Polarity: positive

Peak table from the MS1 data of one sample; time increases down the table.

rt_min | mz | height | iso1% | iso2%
0.08 | 293.882 | 1.1e1 | - | -
0.10 | 382.830 | 1.7e1 | - | -
0.12 | 195.914 | 1.3e1 | - | -
0.12 | 299.082 | 1.2e1 | - | -
0.12 | 223.984 | 6.1e0 | - | -
0.12 | 534.807 | 6.1e0 | - | -
0.14 | 102.963 | 1.5e1 | - | -
0.15 | 153.956 | 8.1e0 | - | -
0.15 | 101.007 | 8.1e0 | - | -
0.17 | 384.837 | 1.8e1 | - | -
0.17 | 106.987 | 3.0e0 | - | -
0.19 | 100.956 | 9.4e0 | - | -
0.20 | 165.984 | 5.1e0 | - | -
0.20 | 702.553 | 5.1e0 | - | -
0.22 | 185.984 | 2.5e1 | - | -
0.22 | 382.830 | 1.7e1 | - | -
0.24 | 525.711 | 3.0e0 | - | -
0.24 | 143.461 | 3.0e0 | - | -
0.25 | 297.082 | 3.5e1 | - | -
0.25 | 383.836 | 1.9e1 | - | -
0.25 | 178.988 | 1.5e1 | - | -
0.25 | 155.970 | 1.3e1 | - | -
0.25 | 124.955 | 1.0e1 | - | -
0.25 | 105.960 | 6.6e0 | - | -
0.27 | 146.957 | 1.9e1 | - | -
0.27 | 117.932 | 1.6e1 | - | -
0.27 | 404.739 | 6.9e0 | - | -
0.27 | 106.907 | 4.1e0 | - | -
0.29 | 156.967 | 1.5e1 | - | -
0.29 | 110.975 | 1.0e1 | - | -
0.29 | 153.962 | 8.1e0 | - | -
0.29 | 299.072 | 7.1e0 | - | -
0.31 | 112.960 | 1.2e1 | - | -
0.31 | 223.988 | 9.7e0 | - | -
0.31 | 273.879 | 9.1e0 | - | -
0.32 | 188.977 | 1.4e1 | - | -
0.32 | 159.964 | 1.2e1 | - | -
0.32 | 124.955 | 1.0e1 | - | -
0.32 | 341.804 | 8.5e0 | - | -
0.32 | 648.598 | 5.1e0 | - | -
0.34 | 125.964 | 3.0e1 | - | -
0.34 | 153.955 | 9.1e0 | - | -
0.34 | 128.028 | 7.1e0 | - | -
0.36 | 113.965 | 2.3e1 | - | -
0.36 | 119.955 | 4.9e0 | - | -
0.37 | 281.051 | 2.8e1 | - | -
0.37 | 174.956 | 5.1e0 | - | -
0.37 | 114.072 | 4.1e0 | - | -
0.37 | 358.815 | 3.0e0 | - | -
0.39 | 299.855 | 1.0e1 | - | -
0.39 | 548.675 | 4.1e0 | - | -
0.41 | 161.973 | 1.7e1 | - | -
0.41 | 102.965 | 1.7e1 | - | -
0.41 | 386.841 | 1.3e1 | - | -
0.41 | 100.011 | 1.1e1 | - | -
0.41 | 345.821 | 8.5e0 | - | -
0.41 | 139.020 | 4.1e0 | - | -
0.41 | 271.867 | 3.0e0 | - | -
0.42 | 133.972 | 1.4e1 | - | -
0.42 | 110.978 | 1.3e1 | - | -
0.44 | 137.965 | 3.4e1 | - | -
0.44 | 182.964 | 3.4e1 | - | -
0.44 | 223.060 | 1.7e1 | - | -
0.44 | 149.928 | 7.1e0 | - | -
0.44 | 101.097 | 6.1e0 | - | -
0.44 | 547.661 | 5.1e0 | - | -
0.46 | 382.834 | 2.0e1 | - | -
0.46 | 153.123 | 6.1e0 | - | -
0.48 | 103.966 | 1.7e1 | - | -
0.48 | 267.897 | 1.4e1 | - | -
0.48 | 380.846 | 1.3e1 | - | -
0.48 | 272.882 | 1.1e1 | - | -
0.48 | 128.029 | 7.1e0 | - | -
0.48 | 536.697 | 5.5e0 | - | -
0.49 | 103.961 | 2.1e1 | - | -
0.49 | 298.078 | 1.2e1 | - | -
0.49 | 384.835 | 1.0e1 | - | -
0.51 | 360.820 | 4.1e0 | - | -
0.53 | 144.963 | 2.5e1 | - | -
0.53 | 298.849 | 1.6e1 | - | -
0.53 | 110.975 | 1.5e1 | - | -
0.53 | 108.960 | 1.4e1 | - | -
0.53 | 243.882 | 9.1e0 | - | -
0.53 | 220.436 | 3.0e0 | - | -
0.54 | 258.883 | 1.3e1 | - | -
0.54 | 442.765 | 1.1e1 | - | -
0.54 | 221.083 | 1.1e1 | - | -
0.54 | 335.866 | 5.1e0 | - | -
0.54 | 217.942 | 4.1e0 | - | -
0.56 | 188.980 | 1.4e1 | - | -
0.56 | 102.966 | 1.3e1 | - | -
0.56 | 155.004 | 1.3e1 | - | -
0.56 | 109.969 | 6.1e0 | - | -
0.58 | 281.053 | 3.5e1 | - | -
0.58 | 185.988 | 2.3e1 | - | -
0.58 | 159.963 | 1.3e1 | - | -
0.58 | 124.959 | 1.0e1 | - | -
0.59 | 114.959 | 3.8e1 | - | -
0.59 | 140.951 | 3.4e1 | - | -
0.59 | 380.836 | 2.2e1 | - | -
0.59 | 119.976 | 7.1e0 | - | -
0.59 | 195.994 | 6.1e0 | - | -
0.59 | 213.920 | 5.1e0 | - | -
0.63 | 161.967 | 1.4e1 | - | -
0.63 | 265.860 | 1.3e1 | - | -
0.63 | 245.885 | 7.1e0 | - | -
0.65 | 147.951 | 2.8e1 | - | -
0.65 | 112.958 | 1.2e1 | - | -
0.65 | 339.821 | 7.1e0 | - | -
0.66 | 135.970 | 9.2e0 | - | -
0.66 | 400.747 | 4.1e0 | - | -
0.75 | 100.026 | 2.2e1 | - | -
0.75 | 692.792 | 2.0e1 | - | -
1.00 | 629.178 | 4.2e1 | - | -
1.05 | 535.054 | 3.7e1 | - | -
1.05 | 207.047 | 1.5e1 | - | -
1.07 | 734.040 | 3.3e1 | - | -
1.07 | 722.028 | 3.2e1 | - | -
1.07 | 187.979 | 2.3e1 | - | -
1.07 | 161.046 | 2.2e1 | - | -
1.07 | 242.086 | 1.3e1 | - | -
1.09 | 338.966 | 3.6e1 | - | -
1.09 | 469.004 | 3.6e1 | - | -
1.09 | 243.967 | 2.2e1 | - | -
1.09 | 101.022 | 2.1e1 | - | -
1.09 | 416.007 | 1.8e1 | - | -
1.11 | 479.968 | 3.4e1 | - | -
1.11 | 414.017 | 3.0e1 | - | -
1.12 | 697.001 | 3.4e1 | - | -
1.12 | 250.968 | 3.1e1 | - | -
1.12 | 458.001 | 2.7e1 | - | -
1.12 | 306.962 | 2.5e1 | - | -
1.12 | 247.958 | 1.3e1 | - | -
1.14 | 931.017 | 4.4e1 | - | -
1.14 | 933.020 | 3.1e1 | - | -
1.14 | 235.005 | 2.8e1 | - | -
1.14 | 238.947 | 2.7e1 | - | -
1.14 | 532.983 | 2.5e1 | - | -
1.14 | 169.977 | 2.4e1 | - | -
1.14 | 368.968 | 2.4e1 | - | -
1.14 | 175.025 | 2.1e1 | - | -
1.14 | 417.001 | 2.1e1 | - | -
1.14 | 185.966 | 2.0e1 | - | -
1.14 | 252.962 | 1.9e1 | - | -
1.14 | 198.993 | 1.3e1 | - | -
1.16 | 414.998 | 4.1e1 | - | -
1.16 | 408.985 | 3.6e1 | - | -
1.16 | 478.006 | 3.0e1 | - | -
1.16 | 389.986 | 2.8e1 | - | -
1.16 | 294.955 | 2.7e1 | - | -
1.16 | 331.937 | 2.6e1 | - | -
1.16 | 545.033 | 2.2e1 | - | -
1.17 | 229.958 | 3.4e1 | - | -
1.17 | 586.876 | 2.7e1 | - | -
1.17 | 298.097 | 2.7e1 | - | -
1.17 | 319.970 | 2.3e1 | - | -
1.17 | 161.042 | 2.3e1 | - | -
1.17 | 288.923 | 2.1e1 | - | -
1.17 | 189.952 | 1.9e1 | - | -
1.17 | 931.994 | 1.5e1 | - | -
1.19 | 452.849 | 2.7e1 | - | -
1.19 | 190.947 | 2.4e1 | - | -
1.19 | 184.076 | 2.2e1 | - | -
1.19 | 414.008 | 2.1e1 | - | -
1.19 | 663.897 | 1.5e1 | - | -
1.21 | 169.974 | 3.0e1 | - | -
1.21 | 734.035 | 2.7e1 | - | -
1.21 | 703.015 | 1.8e1 | - | -
1.21 | 131.033 | 1.0e1 | - | -
1.22 | 224.078 | 2.0e1 | - | -
1.22 | 128.037 | 2.0e1 | - | -
1.22 | 183.955 | 1.6e1 | - | -
1.24 | 115.964 | 4.2e1 | - | -
1.24 | 408.993 | 3.3e1 | - | -
1.24 | 460.004 | 2.7e1 | - | -
1.24 | 100.508 | 2.0e1 | - | -
1.24 | 233.059 | 1.3e1 | - | -
1.26 | 139.988 | 2.6e1 | - | -
1.26 | 461.996 | 2.6e1 | - | -
1.26 | 157.974 | 2.4e1 | - | -
1.28 | 310.972 | 2.8e1 | - | -
1.28 | 158.962 | 2.7e1 | - | -
1.28 | 213.945 | 1.2e1 | - | -
1.28 | 142.964 | 1.1e1 | - | -
1.29 | 142.991 | 2.4e1 | - | -
1.29 | 128.949 | 1.2e1 | - | -
1.31 | 481.958 | 2.8e1 | - | -
1.31 | 147.948 | 1.8e1 | - | -
1.31 | 182.960 | 1.4e1 | - | -
1.33 | 940.947 | 3.5e1 | - | -
1.34 | 297.082 | 4.0e1 | - | -
1.34 | 145.048 | 3.4e1 | - | -
1.34 | 533.076 | 2.5e1 | - | -
1.36 | 276.001 | 2.4e1 | - | -
1.38 | 836.119 | 4.1e1 | - | -
1.38 | 986.213 | 2.8e1 | - | -
1.39 | 931.027 | 3.5e1 | - | -
1.39 | 223.060 | 2.2e1 | - | -
1.41 | 629.987 | 3.3e1 | - | -
1.41 | 394.975 | 2.9e1 | - | -
1.41 | 685.011 | 2.8e1 | - | -
1.41 | 476.015 | 2.8e1 | - | -
1.41 | 182.963 | 1.7e1 | - | -
1.41 | 396.971 | 1.5e1 | - | -
1.41 | 833.049 | 1.4e1 | - | -
1.43 | 294.956 | 4.3e1 | - | -
1.43 | 683.999 | 4.1e1 | - | -
1.43 | 137.026 | 1.7e1 | - | -
1.45 | 198.041 | 3.4e1 | - | -
1.45 | 134.040 | 2.1e1 | - | -
1.45 | 271.968 | 1.8e1 | - | -
1.46 | 201.956 | 4.2e1 | - | -
1.46 | 655.158 | 3.7e1 | 102 | -
1.48 | 290.980 | 1.7e1 | - | -
1.50 | 489.009 | 3.9e1 | - | -
1.50 | 1163.287 | 3.4e1 | - | -
1.50 | 1054.217 | 2.9e1 | - | -
1.50 | 148.057 | 2.3e1 | - | -
1.51 | 162.022 | 3.9e1 | - | -
1.51 | 287.964 | 3.7e1 | - | -
1.51 | 451.979 | 3.5e1 | - | -
1.51 | 484.109 | 3.2e1 | - | -
1.53 | 1240.089 | 4.3e1 | - | -
1.53 | 565.868 | 1.5e1 | - | -
1.55 | 792.100 | 4.4e1 | - | -
1.55 | 111.006 | 4.3e1 | - | -
1.55 | 691.994 | 3.9e1 | - | -
1.55 | 681.000 | 3.7e1 | - | -
1.55 | 794.095 | 3.5e1 | - | -
1.55 | 590.971 | 3.5e1 | - | -
1.55 | 678.011 | 2.9e1 | - | -
1.55 | 422.966 | 2.8e1 | - | -
1.55 | 358.940 | 2.3e1 | - | -
1.55 | 361.944 | 2.3e1 | - | -
1.55 | 426.970 | 2.0e1 | - | -
1.55 | 479.982 | 2.0e1 | - | -
1.56 | 466.966 | 3.9e1 | - | -
1.56 | 469.970 | 3.8e1 | - | -
1.56 | 175.022 | 3.8e1 | - | -
1.56 | 147.028 | 3.8e1 | - | -
1.56 | 485.973 | 2.4e1 | - | -
1.56 | 571.086 | 2.3e1 | - | -
1.56 | 711.481 | 1.9e1 | - | -
1.58 | 926.027 | 3.9e1 | - | -
1.58 | 584.125 | 3.3e1 | - | -
1.58 | 1176.996 | 2.0e1 | - | -
1.58 | 674.007 | 1.8e1 | - | -
1.60 | 532.973 | 3.8e1 | - | -
1.60 | 879.097 | 3.7e1 | - | -
1.60 | 398.051 | 2.9e1 | - | -
1.60 | 969.994 | 2.4e1 | - | -
1.60 | 397.063 | 2.3e1 | - | -
1.62 | 101.041 | 4.1e1 | - | -
1.62 | 716.188 | 3.8e1 | - | -
1.62 | 708.000 | 3.0e1 | - | -
1.62 | 768.956 | 2.8e1 | - | -
1.62 | 899.066 | 2.6e1 | - | -
1.62 | 114.038 | 2.4e1 | - | -
1.62 | 127.038 | 1.6e1 | - | -
1.63 | 1056.903 | 4.2e1 | 80 | -
1.63 | 706.004 | 4.1e1 | - | -
1.63 | 1497.943 | 3.0e1 | - | -
1.63 | 323.924 | 2.8e1 | - | -
1.63 | 1427.003 | 2.8e1 | - | -
1.63 | 1428.967 | 2.6e1 | - | -
1.63 | 704.007 | 2.3e1 | - | -
1.63 | 770.961 | 2.3e1 | - | -
1.63 | 326.082 | 2.2e1 | - | -
1.63 | 592.480 | 2.0e1 | - | -
1.65 | 253.961 | 3.6e1 | - | -
1.65 | 720.030 | 3.2e1 | - | -
1.65 | 1055.895 | 2.9e1 | - | -
1.65 | 458.003 | 1.9e1 | - | -
1.65 | 533.981 | 1.3e1 | - | -
1.67 | 628.018 | 3.9e1 | - | -
1.67 | 294.982 | 2.7e1 | - | -
1.67 | 145.050 | 2.2e1 | - | -
1.67 | 736.039 | 2.2e1 | - | -
1.68 | 639.016 | 3.1e1 | - | -
1.68 | 412.999 | 3.0e1 | - | -
1.68 | 138.998 | 1.6e1 | - | -
1.70 | 289.976 | 2.5e1 | - | -
1.70 | 142.994 | 1.8e1 | - | -
1.72 | 233.967 | 3.0e1 | - | -
1.72 | 169.974 | 2.4e1 | - | -
1.73 | 182.961 | 2.5e1 | - | -
1.75 | 203.054 | 2.3e1 | - | -
1.75 | 147.948 | 2.3e1 | - | -
1.75 | 224.071 | 1.8e1 | - | -
1.77 | 157.008 | 2.1e1 | - | -
1.77 | 298.089 | 1.9e1 | - | -
1.79 | 127.040 | 2.0e1 | - | -
1.80 | 973.324 | 3.3e1 | - | -
1.80 | 266.091 | 1.9e1 | - | -
1.80 | 138.969 | 1.4e1 | - | -
1.82 | 186.953 | 3.6e1 | - | -
1.82 | 663.187 | 3.4e1 | - | -
1.82 | 139.001 | 3.1e1 | - | -
1.82 | 1076.364 | 2.7e1 | - | -
1.82 | 957.263 | 2.3e1 | - | -
1.82 | 984.193 | 2.2e1 | - | -
1.82 | 871.740 | 2.1e1 | - | -
1.84 | 128.952 | 1.4e1 | - | -
1.85 | 114.961 | 2.3e1 | - | -
1.87 | 351.089 | 4.2e1 | - | -
1.87 | 1082.306 | 4.2e1 | - | -
1.87 | 483.113 | 2.8e1 | - | -
1.87 | 1106.370 | 1.5e1 | - | -
1.87 | 215.137 | 1.1e1 | - | -
1.89 | 747.203 | 3.9e1 | - | -
1.89 | 297.087 | 3.5e1 | - | -
1.89 | 335.040 | 2.1e1 | - | -
1.90 | 308.574 | 3.9e1 | - | -
1.90 | 113.964 | 2.0e1 | - | -
1.92 | 823.137 | 2.3e1 | - | -
1.94 | 365.108 | 1.7e1 | - | -
1.94 | 358.098 | 1.3e1 | - | -
1.96 | 498.099 | 3.5e1 | - | -
1.97 | 412.066 | 3.1e1 | - | -
1.99 | 310.061 | 3.7e1 | - | -
1.99 | 819.147 | 3.3e1 | - | -
1.99 | 175.059 | 2.3e1 | - | -
2.01 | 1064.215 | 2.2e1 | - | -
2.01 | 108.963 | 1.1e1 | - | -
2.02 | 546.995 | 2.4e1 | - | -
2.02 | 130.970 | 1.3e1 | - | -
2.04 | 297.083 | 3.7e1 | - | -
2.06 | 496.123 | 3.5e1 | - | -
2.07 | 626.012 | 2.7e1 | - | -
2.09 | 185.984 | 1.7e1 | - | -
2.09 | 442.107 | 1.5e1 | - | -
2.09 | 116.953 | 1.1e1 | - | -
2.11 | 664.225 | 4.0e1 | - | -
2.11 | 265.090 | 2.0e1 | - | -
2.11 | 352.052 | 1.9e1 | - | -
2.11 | 175.060 | 1.6e1 | - | -
2.11 | 130.047 | 1.4e1 | - | -
2.11 | 146.956 | 8.7e0 | - | -
2.11 | 342.818 | 8.1e0 | - | -
2.13 | 307.577 | 2.0e1 | - | -
2.13 | 156.990 | 8.4e0 | - | -
2.14 | 137.060 | 4.0e1 | - | -
2.14 | 103.965 | 1.2e1 | - | -
2.16 | 113.966 | 3.2e1 | - | -
2.16 | 126.970 | 1.1e1 | - | -
2.18 | 153.127 | 9.1e0 | - | -
2.18 | 108.514 | 7.1e0 | - | -
2.18 | 295.899 | 6.1e0 | - | -
2.19 | 384.832 | 2.2e1 | - | -
2.19 | 104.105 | 1.2e1 | - | -
2.19 | 109.970 | 1.0e1 | - | -
2.21 | 139.985 | 3.7e1 | - | -
2.21 | 142.991 | 2.8e1 | - | -
2.21 | 281.051 | 2.2e1 | - | -
2.21 | 147.954 | 2.0e1 | - | -
2.21 | 108.965 | 1.1e1 | - | -
2.23 | 154.968 | 4.3e1 | - | -
2.23 | 147.044 | 3.7e1 | - | -
2.23 | 101.008 | 2.1e1 | - | -
2.23 | 119.958 | 1.6e1 | - | -
2.23 | 378.837 | 1.0e1 | - | -
2.24 | 116.961 | 1.6e1 | - | -
2.24 | 973.294 | 1.0e1 | - | -
2.26 | 144.960 | 1.5e1 | - | -
2.26 | 185.917 | 5.3e0 | - | -
2.28 | 534.089 | 2.7e1 | - | -
2.28 | 135.969 | 1.4e1 | - | -
2.30 | 187.922 | 1.0e1 | - | -
2.30 | 108.516 | 6.1e0 | - | -
2.31 | 161.970 | 1.5e1 | - | -
2.31 | 195.920 | 8.1e0 | - | -
2.33 | 299.082 | 6.1e0 | - | -
2.35 | 500.110 | 3.8e1 | - | -
2.35 | 130.968 | 2.7e1 | - | -
2.35 | 128.953 | 2.2e1 | - | -
2.35 | 384.836 | 1.8e1 | - | -
2.36 | 137.964 | 3.6e1 | - | -
2.38 | 113.966 | 2.4e1 | - | -
2.40 | 298.092 | 1.3e1 | - | -
2.41 | 223.987 | 1.2e1 | - | -
2.45 | 144.964 | 1.3e1 | - | -
2.47 | 182.963 | 2.8e1 | - | -
2.47 | 100.958 | 2.1e1 | - | -
2.47 | 267.897 | 1.6e1 | - | -
2.47 | 385.846 | 1.2e1 | - | -
2.48 | 133.975 | 3.3e1 | - | -
2.48 | 182.958 | 2.2e1 | - | -
2.48 | 110.977 | 1.1e1 | - | -
2.50 | 138.052 | 2.5e1 | - | -
2.50 | 116.967 | 1.6e1 | - | -
2.50 | 124.958 | 8.8e0 | - | -
2.52 | 135.970 | 2.1e1 | - | -
2.52 | 178.992 | 1.7e1 | - | -
2.52 | 102.965 | 1.5e1 | - | -
2.52 | 156.996 | 1.3e1 | - | -
2.53 | 125.966 | 2.8e1 | - | -
2.53 | 308.094 | 1.6e1 | - | -
2.53 | 103.963 | 1.3e1 | - | -
2.53 | 381.835 | 1.3e1 | - | -
2.55 | 140.952 | 4.1e1 | - | -
